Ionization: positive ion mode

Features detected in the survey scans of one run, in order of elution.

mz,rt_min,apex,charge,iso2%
773.510,15.18,2.6e1,-,-
270.101,15.18,2.2e1,-,-
515.360,15.19,5.4e1,-,-
606.604,15.19,3.6e1,-,-
601.413,15.19,2.6e1,-,-
664.656,15.19,2.5e1,-,-
381.225,15.19,2.4e1,-,-
597.624,15.19,2.1e1,-,-
609.601,15.19,2.1e1,-,-
871.502,15.20,7.8e1,1,-
615.402,15.20,3.4e1,-,-
574.543,15.20,2.9e1,-,-
516.349,15.20,2.4e1,-,-
636.428,15.20,2.3e1,-,-
991.556,15.20,2.2e1,-,-
523.252,15.20,2.0e1,-,-
676.672,15.20,2.6e1,-,-
637.640,15.20,2.3e1,-,-
524.520,15.21,4.2e1,-,-
510.401,15.21,3.0e1,-,-
466.377,15.21,2.2e1,-,-
304.972,15.21,2.1e1,-,-
580.212,15.21,2.1e1,-,-
156.990,15.21,2.0e1,-,-
144.983,15.22,5.3e1,-,-
165.992,15.22,5.1e1,-,-
245.880,15.22,4.7e1,-,-
510.505,15.22,4.7e1,-,-
576.554,15.22,4.3e1,-,-
622.626,15.22,3.7e1,1,-
646.624,15.22,3.3e1,1,-
453.778,15.22,2.7e1,-,-
591.553,15.22,2.5e1,-,-
989.546,15.22,2.4e1,-,-
564.545,15.23,4.9e1,-,-
284.915,15.23,3.4e1,-,-
449.270,15.23,3.1e1,-,-
311.258,15.23,3.0e1,-,-
531.262,15.23,2.5e1,-,-
674.649,15.23,2.4e1,-,-
824.549,15.24,5.2e1,-,-
578.566,15.24,4.3e1,-,-
632.616,15.24,3.4e1,-,-
540.548,15.24,3.2e1,-,-
520.481,15.24,3.1e1,-,-
574.531,15.24,2.9e1,-,-
572.513,15.24,2.4e1,-,-
690.675,15.24,2.2e1,-,-
568.585,15.25,3.6e1,-,-
660.652,15.25,2.7e1,-,-
565.555,15.25,2.5e1,-,-
582.227,15.25,2.0e1,-,-
471.326,15.25,6.3e1,-,-
606.590,15.25,3.8e1,-,-
508.494,15.25,2.9e1,-,-
635.627,15.25,2.3e1,-,-
973.556,15.26,4.2e1,-,-
644.604,15.26,3.3e1,-,-
542.206,15.26,3.0e1,-,-
799.513,15.26,2.5e1,-,-
140.995,15.27,8.4e1,-,-
243.884,15.27,7.3e1,-,-
182.964,15.27,5.1e1,-,-
550.536,15.27,5.0e1,-,-
650.648,15.27,3.5e1,1,-
512.523,15.27,3.1e1,-,-
138.980,15.27,3.0e1,-,-
648.640,15.27,2.9e1,-,-
709.119,15.27,2.6e1,-,-
413.264,15.27,2.3e1,-,-
968.591,15.27,2.1e1,-,-
393.204,15.28,4.7e1,-,-
576.541,15.28,3.6e1,-,-
101.009,15.28,3.5e1,-,-
628.579,15.28,2.8e1,-,-
605.575,15.28,2.7e1,-,-
471.331,15.29,4.8e1,1,-
590.567,15.29,4.2e1,-,-
582.220,15.29,2.7e1,-,-
337.275,15.29,2.4e1,-,-
645.625,15.29,2.1e1,-,-
427.299,15.30,5.8e1,-,-
592.262,15.30,5.7e1,-,-
534.498,15.30,3.9e1,-,-
641.263,15.30,3.2e1,-,-
579.561,15.30,3.0e1,-,-
625.261,15.30,3.0e1,-,-
532.483,15.30,2.8e1,-,-
597.226,15.30,2.6e1,-,-
527.230,15.30,2.5e1,-,-
603.410,15.30,2.1e1,-,-
580.585,15.31,4.2e1,-,-
596.607,15.31,3.9e1,-,-
506.468,15.31,3.5e1,-,-
424.308,15.31,3.4e1,-,-
100.958,15.31,2.6e1,-,-
640.578,15.31,2.4e1,-,-
553.562,15.31,2.3e1,-,-
684.641,15.31,2.2e1,-,-
615.257,15.31,8.4e1,-,-
546.500,15.31,3.2e1,-,-
657.244,15.31,2.8e1,-,-
479.299,15.31,2.8e1,-,-
600.420,15.32,6.8e1,1,-
599.413,15.32,6.2e1,-,-
101.071,15.32,5.4e1,-,-
559.141,15.32,3.3e1,-,-
967.560,15.32,3.3e1,-,-
549.516,15.32,2.1e1,-,-
633.420,15.33,3.5e1,1,-
496.489,15.33,3.4e1,-,-
660.638,15.33,2.8e1,-,-
531.265,15.33,2.5e1,-,-
482.463,15.33,2.4e1,-,-
506.256,15.33,2.1e1,-,-
659.624,15.33,2.0e1,-,-
617.419,15.34,7.9e1,-,-
600.409,15.34,7.5e1,-,-
828.533,15.34,5.1e1,-,-
578.556,15.34,4.3e1,-,-
510.496,15.34,3.3e1,-,-
568.572,15.34,3.2e1,-,-
662.667,15.34,2.9e1,-,-
146.981,15.34,2.9e1,-,-
567.557,15.34,2.8e1,-,-
607.596,15.34,2.7e1,-,-
672.647,15.34,2.3e1,-,-
498.508,15.34,2.3e1,-,-
117.963,15.34,2.1e1,-,-
586.526,15.34,2.1e1,-,-
527.536,15.34,2.1e1,-,-
156.994,15.34,2.0e1,-,-
427.305,15.35,6.1e1,-,-
524.517,15.35,4.4e1,-,-
590.574,15.35,4.2e1,-,-
223.989,15.35,4.1e1,-,-
540.543,15.35,3.8e1,-,-
450.375,15.35,3.5e1,-,-
593.575,15.35,2.7e1,-,-
628.575,15.35,2.7e1,-,-
522.495,15.36,4.3e1,-,-
508.482,15.36,3.9e1,-,-
690.693,15.36,2.5e1,-,-
554.570,15.36,3.9e1,-,-
591.262,15.36,3.6e1,-,-
542.213,15.36,3.3e1,-,-
577.546,15.36,2.8e1,-,-
829.513,15.37,4.6e1,-,-
692.633,15.37,3.6e1,-,-
560.512,15.37,3.4e1,-,-
338.342,15.37,2.1e1,-,-
141.984,15.38,8.3e1,-,-
620.613,15.38,4.9e1,-,-
596.611,15.38,3.8e1,1,-
827.493,15.38,3.0e1,-,-
786.487,15.38,2.8e1,-,-
591.572,15.38,2.2e1,-,-
536.517,15.39,5.6e1,-,-
182.963,15.39,5.0e1,-,-
758.571,15.39,2.7e1,-,-
485.292,15.39,2.6e1,-,-
447.253,15.39,2.6e1,-,-
556.581,15.39,2.3e1,-,-
525.514,15.39,2.2e1,-,-
608.608,15.40,5.7e1,-,-
539.528,15.40,3.0e1,-,-
660.646,15.40,2.8e1,-,-
623.631,15.40,2.5e1,-,-
550.527,15.41,5.7e1,-,-
578.568,15.41,4.9e1,1,-
335.311,15.41,4.0e1,-,-
630.590,15.41,3.5e1,-,-
494.468,15.41,3.3e1,-,-
625.649,15.41,2.7e1,-,-
480.449,15.41,2.1e1,-,-
317.283,15.42,3.8e1,-,-
664.673,15.42,3.5e1,-,-
646.635,15.42,3.4e1,-,-
602.571,15.42,3.4e1,-,-
553.557,15.42,2.8e1,-,-
523.502,15.42,2.8e1,-,-
383.273,15.42,5.3e1,-,-
562.526,15.42,4.8e1,-,-
610.624,15.42,4.3e1,-,-
638.660,15.42,3.8e1,-,-
565.545,15.42,3.6e1,-,-
636.646,15.43,4.9e1,-,-
574.531,15.43,4.4e1,-,-
314.274,15.43,3.7e1,-,-
637.636,15.43,2.4e1,-,-
622.624,15.44,5.2e1,1,-
618.602,15.44,4.6e1,-,-
588.547,15.44,4.4e1,-,-
734.455,15.44,3.8e1,1,-
776.462,15.44,3.6e1,-,-
284.912,15.44,2.8e1,-,-
515.375,15.44,2.8e1,-,-
449.268,15.44,2.7e1,-,-
551.541,15.44,2.6e1,-,-
558.506,15.44,2.0e1,-,-
